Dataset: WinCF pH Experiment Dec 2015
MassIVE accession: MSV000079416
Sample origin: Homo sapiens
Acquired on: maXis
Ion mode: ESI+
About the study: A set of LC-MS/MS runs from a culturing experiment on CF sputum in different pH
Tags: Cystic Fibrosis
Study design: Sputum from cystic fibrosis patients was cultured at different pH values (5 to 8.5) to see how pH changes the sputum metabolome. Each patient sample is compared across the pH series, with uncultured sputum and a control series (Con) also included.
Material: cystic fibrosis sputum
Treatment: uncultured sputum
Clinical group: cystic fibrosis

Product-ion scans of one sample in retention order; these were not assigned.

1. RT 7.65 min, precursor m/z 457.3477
106.855:13 123.088:12 137.056:10 148.088:12 174.147:20 176.117:12 180.954:10 184.072:11 189.087:10 209.183:10 211.093:12 216.974:10 230.999:13 238.117:15 241.970:9 245.181:9 251.134:13 263.987:19 270.153:11 270.303:10 275.112:23 298.976:10 313.200:13 325.302:16 325.394:13 329.090:13 347.235:10 355.755:13 357.215:11 370.145:13 382.275:11 385.204:11 405.295:14 425.338:13 443.246:10 457.350:100

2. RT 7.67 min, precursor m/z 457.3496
112.127:17 121.065:11 129.104:12 142.914:11 157.099:10 159.109:13 165.084:9 170.938:14 184.075:14 198.960:10 245.057:14 259.830:12 261.127:10 262.255:13 265.248:13 272.166:9 281.193:18 311.190:14 319.180:11 325.307:10 326.305:13 326.334:17 337.200:10 339.236:14 342.241:10 345.193:15 353.202:12 365.319:10 369.075:12 383.181:12 401.251:9 411.283:10 417.085:10 435.126:11 443.225:9 457.350:100

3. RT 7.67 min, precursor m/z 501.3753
109.100:14 121.065:15 133.082:10 133.105:10 138.067:9 157.047:14 184.068:11 191.055:12 192.961:9 204.190:11 213.007:15 217.056:10 240.032:17 258.279:10 259.235:10 264.265:10 265.167:9 282.274:11 286.306:18 305.150:10 313.210:14 314.129:9 314.182:16 317.205:14 333.156:11 347.205:11 351.217:11 372.781:11 435.289:11 450.504:13 462.327:12 468.244:13 478.323:10 479.190:12 481.539:11 501.376:100

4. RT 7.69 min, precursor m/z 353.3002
98.985:5 103.085:5 104.107:4 109.100:6 111.115:4 121.103:6 123.119:6 124.999:4 132.095:8 149.142:6 151.148:5 159.116:5 161.127:5 169.159:5 184.072:100 185.076:11 215.165:4 238.126:5 247.233:4 250.253:6 262.249:16 263.259:8 264.265:17 265.274:17 266.283:5 273.246:5 273.742:6 281.242:5 284.301:5 290.990:5 319.223:5 321.179:7 333.835:5 335.213:5 336.302:4 351.191:6

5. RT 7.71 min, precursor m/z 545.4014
119.088:22 123.044:11 133.066:10 133.093:10 146.982:9 163.059:10 173.123:10 184.072:19 189.016:10 193.198:13 233.067:11 255.097:9 261.149:12 263.128:10 263.257:12 264.271:10 269.261:14 275.152:8 281.296:12 286.104:10 286.309:11 291.244:12 293.226:11 300.780:12 330.176:13 331.171:21 354.140:13 361.187:12 434.144:9 478.342:15 479.338:13 494.237:11 503.302:12 515.370:8 543.396:9 545.404:100

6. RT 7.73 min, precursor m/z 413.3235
103.053:10 123.117:10 125.000:17 136.960:11 140.041:15 145.101:10 147.115:10 156.143:11 167.141:12 176.146:10 179.979:14 180.955:12 181.023:12 182.001:14 184.071:21 184.979:11 198.960:14 200.159:10 219.926:10 245.072:10 258.045:11 264.261:10 313.208:11 319.199:14 322.212:11 337.202:27 339.223:29 341.260:10 351.150:11 359.250:14 365.688:12 366.285:10 378.414:11 395.011:11 398.464:11 413.322:100

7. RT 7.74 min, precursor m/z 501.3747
104.105:10 109.098:11 125.099:7 132.979:11 142.026:10 143.997:10 158.105:11 163.011:11 175.074:11 187.007:10 209.122:7 224.156:15 243.094:8 255.996:7 269.229:10 280.080:11 281.133:8 290.065:9 294.306:12 300.942:7 321.048:10 322.313:8 339.214:10 345.940:9 358.027:14 361.170:10 369.820:10 393.156:8 411.134:8 415.094:8 446.197:9 453.144:11 469.221:10 478.315:10 495.236:8 501.375:100

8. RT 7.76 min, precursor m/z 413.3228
97.104:14 111.119:10 114.093:13 118.917:10 119.088:11 120.092:11 121.100:10 123.115:10 125.005:14 154.943:13 156.140:10 162.943:11 180.957:13 184.092:11 213.162:17 216.985:10 241.145:10 253.088:10 265.031:11 266.126:12 267.129:10 275.191:12 280.080:10 282.160:10 295.169:10 298.289:9 305.251:10 313.199:18 319.218:12 321.207:30 339.222:18 342.249:11 359.254:11 372.758:15 391.141:11 413.321:100

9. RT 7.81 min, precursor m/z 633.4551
104.105:5 134.084:5 159.091:5 175.143:6 184.072:13 239.048:5 247.246:5 258.279:6 270.316:5 273.187:4 286.307:8 295.173:5 305.115:5 313.228:6 319.191:4 324.122:5 337.210:5 348.088:6 349.220:5 352.176:5 355.211:5 379.234:5 387.267:5 390.277:5 395.095:4 404.771:5 405.779:5 417.276:6 469.107:5 525.180:15 581.242:40 582.252:5 588.417:5 608.364:5 631.602:5 633.453:100

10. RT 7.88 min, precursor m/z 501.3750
64.994:3 102.054:3 117.072:4 121.100:2 134.093:4 135.112:3 143.083:3 147.122:3 175.145:3 187.102:3 191.079:3 203.177:2 209.191:2 240.023:3 257.063:3 261.181:2 285.237:3 310.307:2 313.196:3 324.315:3 332.216:2 337.198:2 347.161:4 350.231:2 362.161:2 363.259:3 385.184:2 388.260:2 403.272:2 406.007:2 444.214:2 454.360:2 459.259:2 479.338:2 499.337:3 501.377:100

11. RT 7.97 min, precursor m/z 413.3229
107.089:3 149.130:2 163.014:6 163.105:3 180.959:3 184.075:3 187.146:3 189.038:3 197.072:3 198.966:6 200.996:3 202.195:3 217.106:5 240.032:2 254.152:2 258.042:2 259.126:2 264.268:3 266.275:3 272.146:3 301.177:2 313.207:5 319.195:3 320.201:2 321.213:3 323.246:2 331.206:3 337.202:3 338.175:3 339.225:6 343.194:2 352.366:2 365.133:3 366.357:3 366.765:3 413.323:100

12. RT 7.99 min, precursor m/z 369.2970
102.056:36 103.059:11 110.105:10 115.091:11 124.998:13 126.088:10 147.115:6 149.045:9 151.074:11 161.131:11 178.067:12 184.112:7 186.073:13 213.121:16 217.006:8 242.162:10 255.964:9 263.232:7 264.262:10 268.264:8 268.981:12 280.297:11 287.019:11 303.174:12 306.325:9 307.261:8 310.097:11 311.211:5 324.328:25 327.106:12 327.196:12 328.308:7 328.863:8 353.957:6 369.297:100

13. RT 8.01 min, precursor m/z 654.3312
124.085:8 126.101:12 127.086:10 135.119:9 137.135:10 138.058:9 144.085:12 147.110:8 150.132:9 168.067:13 220.171:10 236.241:9 286.311:10 307.265:10 323.181:8 331.127:9 343.194:9 366.133:9 370.298:9 384.193:8 385.204:8 387.198:14 393.084:13 399.210:8 474.312:10 510.459:15 526.181:8 581.243:100 581.288:10 582.249:25 597.396:8 633.306:8 637.302:75 637.400:8 638.313:12 639.319:19

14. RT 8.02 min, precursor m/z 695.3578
98.983:8 133.084:9 156.917:9 164.098:9 170.042:8 181.048:7 184.072:100 185.075:18 186.078:15 187.094:8 206.149:9 280.330:8 331.225:8 333.105:7 333.185:11 339.221:7 416.176:8 441.269:8 455.301:8 480.388:8 482.372:10 509.494:9 550.524:10 551.520:10 552.493:11 552.527:13 555.470:7 581.247:9 637.305:15 637.425:8 638.298:12 639.047:8 692.480:8 692.532:10 693.336:8 693.506:7

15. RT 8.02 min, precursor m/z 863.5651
109.100:12 133.088:24 155.006:13 159.076:17 167.090:11 169.165:13 184.071:38 185.077:15 186.075:30 207.995:12 211.171:11 227.133:13 231.144:19 247.059:12 265.164:14 265.250:13 271.258:12 301.152:12 313.277:14 327.175:21 341.307:15 361.265:12 517.019:12 520.505:15 548.352:12 600.502:14 603.532:100 603.670:13 604.536:44 605.549:32 606.531:31 606.550:14 676.630:12 760.594:20 793.665:12 803.552:11

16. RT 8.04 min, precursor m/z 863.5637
133.086:14 178.170:12 184.073:79 185.076:19 186.070:15 211.096:11 224.117:10 225.077:13 225.101:13 268.274:11 275.142:12 283.016:11 311.253:11 332.173:11 339.282:15 342.311:11 343.260:12 357.248:11 357.275:13 361.276:14 391.243:11 395.224:13 401.278:10 494.560:10 495.577:10 500.234:13 510.594:12 563.533:10 598.280:10 599.533:13 600.498:18 603.535:100 604.540:39 605.542:21 606.544:41 635.399:13

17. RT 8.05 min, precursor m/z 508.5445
129.104:9 163.021:11 177.161:11 184.069:9 184.107:8 195.004:13 215.016:8 219.169:8 223.217:8 226.244:7 241.056:10 252.269:7 256.279:12 261.168:8 266.178:8 284.291:8 295.193:8 297.325:7 319.230:7 322.210:10 333.192:11 339.232:6 340.225:11 342.193:8 343.319:9 380.214:8 393.089:7 394.178:6 411.227:10 441.306:4 457.292:9 464.346:10 464.509:6 466.538:5 488.355:7 508.540:100

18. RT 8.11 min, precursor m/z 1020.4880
184.073:5 204.085:6 279.133:5 362.210:4 380.365:4 383.154:4 384.194:23 385.162:4 385.191:9 386.164:4 402.187:5 461.174:4 476.149:4 493.235:4 494.566:8 571.266:4 637.307:8 638.309:10 638.391:4 639.293:11 642.333:4 655.382:7 659.288:100 659.409:5 659.633:5 660.289:33 661.135:5 661.297:23 677.295:7 691.283:5 692.316:4 715.436:5 734.588:7 751.526:4 760.589:5 835.654:4

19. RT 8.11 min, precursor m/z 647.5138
107.073:5 111.116:8 119.090:8 129.054:7 133.084:5 145.099:8 149.128:5 168.063:12 184.073:11 208.169:7 244.053:7 249.188:5 263.206:6 264.268:26 266.280:5 271.229:6 282.284:7 284.328:7 285.241:6 286.308:100 287.228:5 287.312:26 289.913:6 312.019:6 314.023:7 319.255:7 321.091:6 339.217:7 339.291:8 353.045:6 450.306:7 547.138:5 601.626:6 604.311:6 631.607:5 645.552:5

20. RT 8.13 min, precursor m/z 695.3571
104.111:7 121.026:6 124.995:5 133.089:5 140.147:8 167.095:5 175.014:6 184.072:100 184.109:5 185.076:28 251.229:6 331.263:5 333.236:5 335.248:5 337.262:5 361.273:6 388.108:6 396.289:4 437.220:5 469.101:5 499.124:5 509.450:5 509.486:5 525.170:4 551.509:10 581.234:5 582.235:8 607.502:5 637.311:16 639.321:7 659.264:9 691.950:5 692.306:5 692.500:8 692.550:10 693.504:4

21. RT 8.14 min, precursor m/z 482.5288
95.087:9 111.121:12 117.068:13 124.041:10 125.002:11 129.090:9 135.115:11 140.141:11 149.133:11 170.183:10 173.131:11 174.142:8 177.087:12 198.145:9 214.070:10 235.167:11 254.281:19 255.286:13 256.964:10 258.274:21 268.294:9 286.319:12 308.291:9 317.209:10 319.199:12 339.289:15 340.293:15 369.072:11 383.151:9 384.186:11 421.833:9 423.283:10 444.344:10 464.518:11 468.318:9 482.530:100

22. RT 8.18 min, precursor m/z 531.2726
91.058:7 104.109:5 105.069:5 113.060:5 117.072:4 119.086:100 119.136:4 120.090:12 121.096:4 129.057:7 133.065:7 135.082:5 136.082:4 149.094:4 157.054:4 159.114:9 163.047:4 172.120:5 184.071:7 205.197:4 220.115:5 247.203:5 263.124:22 280.294:5 283.689:4 307.227:4 331.218:4 339.236:4 371.210:6 372.256:4 397.196:5 430.314:4 432.415:5 433.201:4 456.231:6 504.338:5

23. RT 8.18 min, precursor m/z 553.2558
119.086:11 133.087:9 151.071:10 165.161:8 171.979:8 190.122:8 221.134:7 249.191:10 258.282:9 259.110:10 261.031:10 263.129:6 270.274:8 271.275:9 277.134:10 278.042:7 279.037:6 363.187:7 373.158:8 377.212:6 378.414:9 379.405:10 392.783:8 393.796:9 397.410:9 409.371:7 415.240:9 419.176:16 433.019:8 439.317:9 450.335:9 461.029:8 478.317:7 537.431:9 545.884:6 553.255:100

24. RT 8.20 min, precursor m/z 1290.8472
184.069:12 286.135:5 487.065:5 501.699:4 528.195:4 539.572:5 555.208:4 637.305:8 649.224:4 654.335:4 656.462:5 673.346:5 697.478:5 735.574:5 740.559:4 752.165:4 756.547:14 757.364:4 757.546:7 758.553:8 759.568:4 759.740:6 760.584:100 760.680:4 761.589:54 761.668:6 762.599:13 763.168:4 763.588:9 763.624:4 764.591:9 765.270:4 766.555:5 810.593:4 954.708:4 1234.558:5

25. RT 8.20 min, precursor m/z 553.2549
119.086:7 120.090:19 162.953:13 164.918:7 170.998:10 177.111:11 184.064:9 186.106:15 223.061:12 249.122:8 271.278:11 281.043:11 281.076:13 283.140:16 311.254:10 319.184:9 321.212:7 325.147:10 333.019:7 354.283:8 371.114:7 378.414:10 379.417:11 383.298:7 385.227:8 399.266:11 420.181:8 462.383:8 478.330:10 491.294:8 494.525:9 495.073:7 499.093:9 505.370:8 550.604:9 553.257:100

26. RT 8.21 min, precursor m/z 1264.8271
184.071:30 186.073:9 230.145:10 292.100:10 368.160:10 392.286:9 454.144:10 542.360:8 631.567:9 711.529:8 724.424:8 728.029:12 730.562:8 731.617:10 732.475:10 732.564:9 732.687:8 734.572:100 734.712:9 734.900:8 735.569:44 736.569:16 737.608:9 738.575:7 742.232:8 756.560:9 770.598:7 771.632:8 771.704:7 772.606:8 789.594:10 809.599:8 996.480:16 1237.458:7 1254.819:10 1261.948:11

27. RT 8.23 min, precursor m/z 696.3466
97.025:11 135.115:10 138.053:14 148.088:11 162.076:13 164.997:13 165.097:9 169.100:14 175.164:13 184.072:92 185.075:28 186.079:10 198.056:10 226.233:10 292.161:11 308.231:9 311.254:9 313.273:24 337.271:17 388.151:13 400.252:9 419.252:9 473.446:9 552.508:22 552.587:9 553.517:9 581.243:27 637.304:24 638.310:17 639.334:11 658.306:10 659.288:100 659.373:11 693.325:14 694.305:10 694.373:10

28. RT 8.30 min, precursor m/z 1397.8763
166.061:4 184.069:14 185.066:3 691.548:3 704.473:5 713.545:3 728.582:6 734.574:5 744.598:4 746.304:3 746.505:4 750.601:3 753.599:3 756.542:11 757.547:7 758.567:11 759.611:5 760.583:100 761.590:37 762.586:20 763.592:6 764.553:4 766.573:7 767.567:5 769.706:3 801.548:3 1231.612:3 1284.777:5 1292.810:3 1296.300:3

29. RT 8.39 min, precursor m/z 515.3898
119.086:6 143.011:4 159.131:6 177.110:8 237.106:6 257.242:5 279.210:5 294.197:5 301.208:5 311.261:4 320.176:3 321.201:5 322.282:5 331.204:4 333.356:3 336.139:5 338.197:4 339.214:3 359.055:3 365.331:4 372.287:6 417.370:3 463.303:4 476.328:5 478.325:4 479.326:3 500.133:6 513.262:6 515.392:100

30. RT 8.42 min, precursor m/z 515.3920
104.109:6 120.092:6 153.089:4 171.117:5 172.102:4 195.104:4 195.135:6 223.045:5 239.140:5 239.229:4 241.244:8 243.153:3 256.149:4 259.273:6 281.170:7 300.187:5 320.197:9 322.214:5 339.222:11 365.377:4 379.304:4 401.092:5 419.268:5 455.306:4 469.312:4 470.264:3 475.218:4 478.325:10 493.849:7 511.107:3 512.555:5 515.390:100

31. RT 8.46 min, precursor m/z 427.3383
104.105:6 109.067:9 125.004:8 140.154:11 152.996:7 175.114:6 184.072:6 189.128:7 223.107:6 227.251:8 229.977:7 279.167:10 287.122:9 296.189:8 311.156:9 317.210:7 323.228:8 324.330:10 331.217:10 333.171:8 339.218:7 340.288:5 345.224:9 346.332:5 349.250:11 349.317:8 359.270:11 364.280:5 377.143:9 385.233:11 407.190:7 408.266:13 411.433:7 425.319:7 427.339:100

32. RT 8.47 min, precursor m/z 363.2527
98.989:15 110.107:13 124.997:21 136.020:14 149.023:100 149.055:11 150.037:14 151.025:6 184.070:30 203.101:10 204.081:8 216.038:10 232.068:13 233.074:5 234.086:9 247.140:8 264.265:25 278.122:12 297.089:8 305.248:11 315.226:18 316.162:9 331.211:9 333.237:6 344.323:10 345.146:6 359.251:8

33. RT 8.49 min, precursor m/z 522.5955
107.085:10 109.100:11 137.135:8 138.056:13 142.024:11 147.081:9 184.077:12 238.023:8 266.276:13 268.301:10 270.320:16 299.186:12 301.167:9 303.181:11 307.255:9 309.278:16 331.211:10 339.277:13 347.339:12 350.388:10 367.264:9 372.272:10 385.243:11 423.852:9 441.800:12 445.296:10 459.234:13 460.278:14 462.363:13 478.326:10 480.254:13 482.526:9 485.452:12 504.339:11 507.573:9 522.593:100

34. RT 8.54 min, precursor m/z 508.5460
95.087:5 124.109:3 133.087:5 148.081:4 159.081:3 227.146:4 229.109:4 240.273:3 245.110:3 256.264:7 257.258:3 262.281:3 270.317:4 282.304:4 284.293:6 286.308:3 295.190:4 299.076:3 338.164:3 342.058:3 369.236:2 378.279:3 379.238:4 385.247:4 393.315:3 399.167:3 424.446:4 427.301:3 450.323:2 451.294:3 464.523:2 481.430:4 500.462:4 502.015:2 506.564:3 508.546:100

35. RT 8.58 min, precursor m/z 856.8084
146.982:15 163.108:9 184.073:64 185.081:7 239.242:7 245.235:8 270.241:7 283.019:10 283.991:8 301.211:8 313.270:24 313.337:9 317.206:6 324.996:8 366.137:7 373.074:7 385.255:7 390.269:6 434.245:6 494.074:6 494.415:7 494.564:100 495.566:47 496.575:14 502.287:8 520.588:8 576.520:6 577.217:6 599.500:38 600.506:11 711.540:7 797.500:7 853.610:7 853.689:9 854.562:7 854.688:7

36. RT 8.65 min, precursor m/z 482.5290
121.101:5 123.119:5 132.105:5 137.135:3 149.016:5 153.121:5 192.158:4 201.182:5 208.129:4 209.123:5 226.254:4 231.251:3 240.267:4 240.294:5 241.267:9 254.281:25 255.289:9 258.277:12 268.293:3 269.161:4 282.314:4 286.306:5 297.017:3 298.011:4 301.180:5 308.298:5 316.990:5 339.240:5 339.287:4 340.289:6 417.378:5 434.427:4 462.071:4 464.516:10 465.522:5 482.527:100

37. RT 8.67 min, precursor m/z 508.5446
129.099:4 203.053:2 218.076:3 242.270:3 256.264:9 257.264:2 263.006:3 282.314:4 284.295:7 311.296:4 312.332:3 331.211:3 339.211:3 340.343:2 341.356:3 365.259:2 377.340:3 393.106:4 429.127:5 450.479:2 462.383:4 464.510:4 465.551:3 489.340:3 492.542:2 503.901:3 504.401:3 505.366:3 505.460:2 506.224:2 506.345:4 506.577:2 508.544:100

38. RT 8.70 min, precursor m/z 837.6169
146.980:5 184.072:100 185.076:14 186.073:5 304.162:4 575.498:13 576.510:5 578.534:4 652.531:5 653.541:3 655.562:3 655.600:6 699.517:3 837.621:5

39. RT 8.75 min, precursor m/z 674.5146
109.104:11 126.001:12 138.054:16 147.122:11 155.142:10 168.070:16 184.072:100 185.077:10 199.003:11 211.206:11 220.207:10 237.216:11 239.226:10 265.261:9 266.256:10 274.085:12 279.270:17 280.272:13 283.103:11 310.087:9 311.257:57 312.254:9 313.207:10 314.336:9 339.282:16 365.263:9 379.273:10 389.292:11 445.321:9 492.282:10 495.560:9 533.500:11 535.497:10 537.542:9 654.284:10 672.606:9

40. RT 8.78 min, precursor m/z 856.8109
184.073:17 185.075:4 493.277:4 494.567:100 495.569:34 496.573:6
